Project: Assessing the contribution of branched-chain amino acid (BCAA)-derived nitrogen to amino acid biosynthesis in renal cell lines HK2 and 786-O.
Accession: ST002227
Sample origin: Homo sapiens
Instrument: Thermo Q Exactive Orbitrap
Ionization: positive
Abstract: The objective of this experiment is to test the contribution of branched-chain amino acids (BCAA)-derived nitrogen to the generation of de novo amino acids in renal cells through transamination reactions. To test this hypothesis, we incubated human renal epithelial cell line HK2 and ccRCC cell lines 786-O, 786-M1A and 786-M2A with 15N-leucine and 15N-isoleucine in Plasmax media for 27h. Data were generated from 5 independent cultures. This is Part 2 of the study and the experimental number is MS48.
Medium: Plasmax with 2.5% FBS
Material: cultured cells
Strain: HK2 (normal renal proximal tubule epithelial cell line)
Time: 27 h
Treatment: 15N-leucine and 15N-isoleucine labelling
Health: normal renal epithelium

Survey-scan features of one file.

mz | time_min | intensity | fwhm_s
503.291 | 1.56 | 4.5e5 | 9
725.555 | 1.56 | 4.4e5 | 17
569.330 | 1.56 | 4.3e5 | 10
101.059 | 1.56 | 4.1e5 | 10
451.229 | 1.56 | 3.4e5 | 10
635.370 | 1.56 | 3.4e5 | 12
500.320 | 1.56 | 3.3e5 | 13
313.157 | 1.56 | 3.0e5 | 17
504.299 | 1.56 | 3.0e5 | 9
572.332 | 1.56 | 2.9e5 | 8
462.268 | 1.56 | 2.7e5 | 7
696.436 | 1.56 | 2.6e5 | 8
379.247 | 1.56 | 2.5e5 | 7
399.324 | 1.56 | 2.1e5 | 21
294.205 | 1.56 | 2.0e5 | 9
221.116 | 1.56 | 1.9e5 | 12
239.127 | 1.58 | 1.1e6 | 9
736.429 | 1.58 | 8.7e5 | 10
508.374 | 1.58 | 7.8e5 | 10
249.184 | 1.58 | 6.8e5 | 13
416.247 | 1.58 | 6.0e5 | 8
343.131 | 1.58 | 5.5e5 | 17
193.100 | 1.58 | 5.3e5 | 14
209.153 | 1.58 | 5.3e5 | 13
547.317 | 1.58 | 5.2e5 | 12
155.046 | 1.58 | 4.8e5 | 6
235.153 | 1.58 | 4.4e5 | 9
500.268 | 1.58 | 4.2e5 | 8
481.279 | 1.58 | 4.2e5 | 10
456.242 | 1.58 | 4.1e5 | 8
140.010 | 1.58 | 4.1e5 | 65
459.266 | 1.58 | 4.0e5 | 12
652.409 | 1.58 | 4.0e5 | 9
662.357 | 1.58 | 4.0e5 | 12
398.340 | 1.58 | 3.8e5 | 27
105.033 | 1.58 | 3.7e5 | 17
118.065 | 1.58 | 3.7e5 | 22
568.338 | 1.58 | 3.7e5 | 8
591.343 | 1.58 | 3.5e5 | 14
105.070 | 1.58 | 3.5e5 | 27
267.194 | 1.58 | 3.3e5 | 10
550.384 | 1.58 | 3.2e5 | 12
435.212 | 1.58 | 3.1e5 | 39
327.137 | 1.58 | 3.0e5 | 14
386.201 | 1.58 | 3.0e5 | 13
598.352 | 1.58 | 3.0e5 | 8
191.163 | 1.58 | 3.0e5 | 12
706.382 | 1.58 | 2.8e5 | 8
488.287 | 1.58 | 2.6e5 | 8
427.388 | 1.58 | 2.5e5 | 8
464.312 | 1.58 | 2.4e5 | 8
195.137 | 1.58 | 2.0e5 | 10
415.318 | 1.58 | 1.8e5 | 10
151.111 | 1.58 | 1.8e5 | 10
172.169 | 1.58 | 1.7e5 | 8
251.143 | 1.58 | 1.7e5 | 9
207.158 | 1.60 | 1.0e6 | 8
158.153 | 1.60 | 1.0e6 | 25
496.302 | 1.60 | 9.6e5 | 9
372.221 | 1.60 | 9.6e5 | 8
564.357 | 1.60 | 8.7e5 | 8
192.138 | 1.60 | 7.8e5 | 10
474.290 | 1.60 | 7.8e5 | 9
480.307 | 1.60 | 7.0e5 | 10
608.383 | 1.60 | 6.6e5 | 9
426.356 | 1.60 | 6.6e5 | 10
524.371 | 1.60 | 5.9e5 | 10
452.276 | 1.60 | 5.6e5 | 10
325.157 | 1.60 | 5.0e5 | 22
436.354 | 1.60 | 5.0e5 | 10
412.216 | 1.60 | 4.2e5 | 6
618.330 | 1.60 | 4.2e5 | 8
506.359 | 1.60 | 4.2e5 | 10
525.305 | 1.60 | 4.1e5 | 12
298.149 | 1.60 | 3.7e5 | 12
342.175 | 1.60 | 3.5e5 | 12
221.137 | 1.60 | 3.0e5 | 9
204.105 | 1.60 | 3.0e5 | 5
460.274 | 1.60 | 2.9e5 | 10
224.185 | 1.60 | 2.9e5 | 8
570.355 | 1.60 | 2.9e5 | 9
546.353 | 1.60 | 2.8e5 | 8
438.295 | 1.60 | 2.8e5 | 10
502.290 | 1.60 | 2.6e5 | 9
228.195 | 1.60 | 2.5e5 | 9
355.219 | 1.60 | 2.2e5 | 5
225.148 | 1.60 | 2.2e5 | 9
223.096 | 1.60 | 2.0e5 | 18
181.122 | 1.60 | 2.0e5 | 17
358.221 | 1.63 | 1.0e6 | 13
277.127 | 1.63 | 8.3e5 | 8
226.179 | 1.63 | 7.9e5 | 8
299.109 | 1.63 | 6.9e5 | 8
544.336 | 1.63 | 6.0e5 | 10
172.133 | 1.63 | 5.6e5 | 10
117.069 | 1.63 | 5.3e5 | 18
399.357 | 1.63 | 4.5e5 | 12
251.184 | 1.63 | 4.2e5 | 224
430.263 | 1.63 | 3.8e5 | 8
437.252 | 1.63 | 2.9e5 | 8
221.095 | 1.63 | 2.6e5 | 19
153.090 | 1.63 | 2.4e5 | 15
123.116 | 1.63 | 1.9e5 | 14
266.173 | 1.63 | 1.7e5 | 9
185.117 | 1.63 | 1.6e5 | 12
244.190 | 1.65 | 8.9e5 | 9
574.304 | 1.65 | 5.5e5 | 10
363.176 | 1.65 | 4.5e5 | 17
400.340 | 1.65 | 3.9e5 | 8
167.106 | 1.65 | 3.9e5 | 23
432.322 | 1.65 | 3.2e5 | 7
149.059 | 1.65 | 3.0e5 | 10
493.375 | 1.65 | 2.7e5 | 6
398.325 | 1.65 | 2.1e5 | 5
109.101 | 1.65 | 2.1e5 | 26
576.320 | 1.65 | 2.0e5 | 12
169.122 | 1.65 | 1.8e5 | 10
415.240 | 1.65 | 1.7e5 | 5
107.070 | 1.65 | 1.6e5 | 118
372.309 | 1.67 | 7.7e5 | 8
179.127 | 1.67 | 6.4e5 | 8
408.322 | 1.67 | 6.4e5 | 9
494.322 | 1.67 | 6.3e5 | 9
530.279 | 1.67 | 5.5e5 | 8
491.359 | 1.67 | 4.7e5 | 10
460.237 | 1.67 | 4.3e5 | 12
223.117 | 1.67 | 4.0e5 | 5
288.288 | 1.67 | 3.8e5 | 22
452.310 | 1.67 | 3.8e5 | 8
239.174 | 1.67 | 3.5e5 | 8
370.294 | 1.67 | 2.7e5 | 5
411.221 | 1.67 | 2.6e5 | 5
666.388 | 1.67 | 2.5e5 | 5
167.154 | 1.67 | 2.5e5 | 15
532.294 | 1.67 | 2.3e5 | 15
636.341 | 1.67 | 1.9e5 | 5
474.253 | 1.67 | 1.9e5 | 12
327.200 | 1.69 | 6.8e5 | 6
136.112 | 1.69 | 4.3e5 | 34
210.169 | 1.69 | 3.7e5 | 7
183.101 | 1.69 | 3.5e5 | 13
468.306 | 1.69 | 2.9e5 | 6
146.117 | 1.69 | 2.9e5 | 9
230.174 | 1.69 | 2.6e5 | 5
212.164 | 1.69 | 2.6e5 | 7
622.361 | 1.69 | 2.5e5 | 8
177.127 | 1.69 | 2.5e5 | 9
240.231 | 1.69 | 2.3e5 | 5
256.164 | 1.69 | 2.2e5 | 12
117.091 | 1.69 | 2.1e5 | 5
251.175 | 1.69 | 1.4e5 | 13
446.258 | 1.71 | 7.9e5 | 12
253.154 | 1.71 | 7.7e5 | 46
165.112 | 1.71 | 7.5e5 | 5
486.253 | 1.71 | 7.4e5 | 10
442.227 | 1.71 | 6.6e5 | 9
367.195 | 1.71 | 5.4e5 | 7
490.284 | 1.71 | 4.6e5 | 12
365.276 | 1.71 | 3.5e5 | 5
313.175 | 1.71 | 3.3e5 | 21
578.336 | 1.71 | 3.2e5 | 10
534.310 | 1.71 | 3.1e5 | 12
180.101 | 1.71 | 2.9e5 | 16
488.268 | 1.71 | 2.8e5 | 10
548.289 | 1.71 | 2.7e5 | 9
155.106 | 1.71 | 2.6e5 | 17
592.315 | 1.71 | 2.3e5 | 5
372.185 | 1.73 | 1.1e6 | 8
340.195 | 1.73 | 1.1e6 | 6
159.047 | 1.73 | 8.3e5 | 5
323.169 | 1.73 | 7.9e5 | 6
185.128 | 1.73 | 7.2e5 | 36
416.211 | 1.73 | 6.8e5 | 10
235.117 | 1.73 | 6.7e5 | 8
297.153 | 1.73 | 6.4e5 | 8
284.133 | 1.73 | 6.2e5 | 5
398.201 | 1.73 | 6.1e5 | 8
133.085 | 1.73 | 4.4e5 | 8
354.174 | 1.73 | 3.9e5 | 5
504.263 | 1.73 | 3.5e5 | 12
733.402 | 1.73 | 3.4e5 | 5
330.211 | 1.73 | 3.0e5 | 5
254.122 | 1.73 | 2.8e5 | 12
444.242 | 1.73 | 2.5e5 | 10
177.111 | 1.73 | 2.5e5 | 6
166.097 | 1.73 | 2.4e5 | 14
374.237 | 1.73 | 2.4e5 | 5
400.216 | 1.73 | 2.0e5 | 5
430.227 | 1.73 | 2.0e5 | 12
164.073 | 1.73 | 1.6e5 | 9
87.044 | 1.73 | 1.5e5 | 27
191.091 | 1.75 | 1.2e6 | 6
328.159 | 1.75 | 1.1e6 | 6
145.031 | 1.75 | 9.2e5 | 6
354.143 | 1.75 | 9.1e5 | 6
279.143 | 1.75 | 8.1e5 | 5
226.128 | 1.75 | 6.8e5 | 6
144.065 | 1.75 | 6.6e5 | 6
260.185 | 1.75 | 5.8e5 | 5
229.154 | 1.75 | 5.6e5 | 5
170.117 | 1.75 | 5.3e5 | 6
296.169 | 1.75 | 5.0e5 | 5
116.052 | 1.75 | 4.1e5 | 5
203.048 | 1.75 | 3.8e5 | 5
275.109 | 1.75 | 3.6e5 | 5
247.166 | 1.75 | 3.5e5 | 8
212.148 | 1.75 | 3.4e5 | 5
261.130 | 1.75 | 3.4e5 | 6
174.112 | 1.75 | 3.2e5 | 10
190.053 | 1.75 | 3.1e5 | 5
150.058 | 1.75 | 3.0e5 | 6
267.106 | 1.75 | 2.8e5 | 5
257.098 | 1.75 | 2.4e5 | 9
228.122 | 1.75 | 2.4e5 | 9
188.127 | 1.75 | 2.3e5 | 6
103.039 | 1.75 | 2.3e5 | 8
240.170 | 1.75 | 2.1e5 | 18
319.135 | 1.75 | 2.1e5 | 5
502.247 | 1.75 | 2.0e5 | 5
89.059 | 1.75 | 1.8e5 | 19
212.082 | 1.75 | 1.6e5 | 26
242.117 | 1.75 | 1.6e5 | 5
109.058 | 1.78 | 9.3e5 | 6
139.017 | 1.78 | 9.0e5 | 6
167.086 | 1.78 | 6.5e5 | 6
172.096 | 1.78 | 6.0e5 | 9
231.083 | 1.78 | 5.4e5 | 6
229.060 | 1.78 | 5.2e5 | 6
267.144 | 1.78 | 4.7e5 | 9
128.107 | 1.78 | 2.5e5 | 8
269.052 | 1.78 | 2.5e5 | 5
196.096 | 1.78 | 2.4e5 | 12
257.148 | 1.78 | 2.4e5 | 14
126.091 | 1.78 | 2.3e5 | 21
127.086 | 1.78 | 1.9e5 | 18
246.133 | 1.78 | 1.8e5 | 16
154.086 | 1.78 | 1.7e5 | 12
194.117 | 1.80 | 6.7e5 | 18
97.991 | 1.80 | 4.5e5 | 25
225.133 | 1.80 | 3.2e5 | 8
158.081 | 1.80 | 3.2e5 | 9
355.062 | 1.80 | 2.6e5 | 9
261.159 | 1.80 | 2.1e5 | 10
212.127 | 1.80 | 2.0e5 | 18
142.086 | 1.80 | 1.9e5 | 13
176.037 | 1.80 | 1.8e5 | 5
101.115 | 1.80 | 1.7e5 | 37
271.073 | 1.82 | 9.9e5 | 9
146.026 | 1.82 | 5.6e5 | 8
212.105 | 1.82 | 3.1e5 | 22
180.044 | 1.82 | 3.1e5 | 22
128.070 | 1.82 | 2.4e5 | 14
212.103 | 1.82 | 2.2e5 | 21
189.123 | 1.82 | 2.0e5 | 14
160.096 | 1.82 | 1.9e5 | 14
220.152 | 1.82 | 1.6e5 | 8
237.910 | 1.82 | 1.5e5 | 10
226.106 | 1.82 | 1.5e5 | 14
115.123 | 1.82 | 1.5e5 | 37
111.044 | 1.82 | 1.1e5 | 9
155.046 | 1.82 | 1.1e5 | 27
215.125 | 1.82 | 9.0e4 | 17
193.094 | 1.84 | 5.2e5 | 16
220.106 | 1.84 | 3.8e5 | 9
212.084 | 1.84 | 3.4e5 | 21
125.070 | 1.84 | 3.3e5 | 14
220.126 | 1.84 | 2.9e5 | 8
367.334 | 1.84 | 2.8e5 | 13
244.117 | 1.84 | 2.2e5 | 16
168.122 | 1.84 | 2.0e5 | 27
220.132 | 1.84 | 1.9e5 | 7
91.054 | 1.84 | 1.4e5 | 17
196.063 | 1.84 | 1.3e5 | 5
170.096 | 1.84 | 1.3e5 | 62
114.127 | 1.84 | 1.3e5 | 26
415.271 | 1.84 | 1.1e5 | 23
139.017 | 1.86 | 1.1e6 | 16
202.107 | 1.86 | 9.8e5 | 9
98.984 | 1.86 | 6.4e5 | 5
305.123 | 1.86 | 5.4e5 | 8
184.096 | 1.86 | 3.6e5 | 12
324.090 | 1.86 | 3.5e5 | 9
453.186 | 1.86 | 3.3e5 | 9
258.073 | 1.86 | 3.0e5 | 8
213.093 | 1.86 | 2.5e5 | 18
125.107 | 1.86 | 2.3e5 | 31
232.040 | 1.86 | 2.1e5 | 14
221.115 | 1.86 | 1.9e5 | 7
142.116 | 1.86 | 1.7e5 | 16
88.112 | 1.86 | 1.7e5 | 16
106.086 | 1.86 | 1.6e5 | 35
147.080 | 1.86 | 1.6e5 | 13
191.127 | 1.86 | 1.3e5 | 33
443.321 | 1.86 | 1.2e5 | 16
252.048 | 1.86 | 1.2e5 | 22
90.055 | 1.86 | 1.1e5 | 16
86.060 | 1.88 | 7.4e5 | 22
100.075 | 1.88 | 3.5e5 | 54
315.158 | 1.88 | 3.3e5 | 13
123.040 | 1.88 | 3.1e5 | 23
198.087 | 1.88 | 1.6e5 | 8
268.892 | 1.88 | 1.6e5 | 17
267.076 | 1.88 | 1.4e5 | 8
223.096 | 1.88 | 1.4e5 | 38
322.153 | 1.88 | 1.1e5 | 15
140.143 | 1.88 | 9.7e4 | 17
365.319 | 1.88 | 9.5e4 | 16
218.062 | 1.88 | 9.3e4 | 10
146.165 | 1.91 | 6.0e5 | 17
245.094 | 1.91 | 5.2e5 | 8
275.102 | 1.91 | 3.5e5 | 21
445.163 | 1.91 | 2.6e5 | 21
212.086 | 1.91 | 2.6e5 | 19
346.030 | 1.91 | 2.4e5 | 65
429.237 | 1.91 | 2.3e5 | 26
274.164 | 1.91 | 2.1e5 | 9
165.075 | 1.91 | 1.4e5 | 5
145.097 | 1.91 | 1.2e5 | 16
228.268 | 1.91 | 1.0e5 | 32
164.136 | 1.91 | 9.4e4 | 9
112.086 | 1.91 | 8.6e4 | 9
157.169 | 1.93 | 8.9e5 | 37
164.066 | 1.93 | 3.0e5 | 25
191.048 | 1.93 | 2.5e5 | 6
139.050 | 1.93 | 2.0e5 | 14
187.057 | 1.93 | 1.7e5 | 8
122.081 | 1.93 | 1.7e5 | 13
112.120 | 1.93 | 1.4e5 | 18
182.102 | 1.93 | 1.2e5 | 9
280.262 | 1.93 | 1.1e5 | 18
188.091 | 1.93 | 1.1e5 | 16
189.073 | 1.93 | 1.1e5 | 20
129.138 | 1.93 | 1.0e5 | 12
129.077 | 1.93 | 9.9e4 | 24
212.010 | 1.93 | 9.2e4 | 10
348.027 | 1.93 | 9.0e4 | 9
455.294 | 1.93 | 8.9e4 | 18
237.169 | 1.93 | 8.8e4 | 45
344.033 | 1.95 | 2.4e5 | 53
203.222 | 1.95 | 1.2e5 | 13
103.086 | 1.95 | 1.1e5 | 20
132.065 | 1.95 | 1.1e5 | 14
171.137 | 1.95 | 1.1e5 | 20
151.111 | 1.95 | 9.4e4 | 61
309.202 | 1.97 | 2.3e5 | 46
202.921 | 1.97 | 2.3e5 | 18
275.135 | 1.97 | 1.9e5 | 32
128.143 | 1.97 | 1.2e5 | 42
308.884 | 1.97 | 1.2e5 | 12
101.107 | 1.99 | 1.9e5 | 40
124.075 | 1.99 | 1.3e5 | 26
116.107 | 1.99 | 8.9e4 | 32
273.090 | 2.03 | 6.9e5 | 28
282.278 | 2.03 | 2.9e5 | 31
272.257 | 2.03 | 1.1e5 | 39
340.881 | 2.03 | 1.1e5 | 36
322.270 | 2.03 | 1.1e5 | 18
166.086 | 2.03 | 9.2e4 | 10
300.288 | 2.06 | 1.1e6 | 32
110.060 | 2.06 | 4.7e5 | 33
298.273 | 2.06 | 3.3e5 | 44
152.106 | 2.06 | 1.4e5 | 31
269.052 | 2.08 | 1.4e5 | 20
196.125 | 2.08 | 1.1e5 | 13
146.081 | 2.10 | 2.3e5 | 33
335.024 | 2.10 | 9.6e4 | 18
122.090 | 2.10 | 8.9e4 | 10
148.111 | 2.12 | 1.3e5 | 27
247.110 | 2.12 | 9.0e4 | 27
98.984 | 2.14 | 6.3e5 | 6
208.133 | 2.14 | 1.8e5 | 34
151.086 | 2.14 | 1.1e5 | 28
298.096 | 2.16 | 6.0e5 | 10
348.027 | 2.16 | 9.7e4 | 28
311.237 | 2.16 | 8.8e4 | 9
332.330 | 2.18 | 1.5e5 | 24
299.092 | 2.18 | 1.1e5 | 9
167.092 | 2.20 | 1.5e5 | 14
234.917 | 2.27 | 3.8e5 | 47
274.909 | 2.29 | 2.4e5 | 43
104.107 | 2.29 | 9.9e4 | 34
348.989 | 2.31 | 9.1e4 | 35
540.445 | 2.35 | 1.4e5 | 58
86.096 | 2.35 | 1.4e5 | 27
318.899 | 2.35 | 1.0e5 | 37
168.945 | 2.37 | 2.4e5 | 46
250.987 | 2.37 | 1.5e5 | 45
144.927 | 2.37 | 1.3e5 | 29
190.957 | 2.37 | 8.7e4 | 24
215.163 | 2.39 | 8.7e4 | 34
105.953 | 2.48 | 1.3e5 | 37
220.169 | 2.48 | 9.7e4 | 43
232.190 | 2.50 | 2.6e5 | 49
237.195 | 2.50 | 9.7e4 | 48
277.198 | 2.52 | 1.2e5 | 38
145.979 | 2.52 | 9.0e4 | 28
600.466 | 2.52 | 8.8e4 | 29
159.047 | 2.54 | 9.9e4 | 10
194.885 | 2.54 | 9.4e4 | 21
199.180 | 2.54 | 9.3e4 | 46
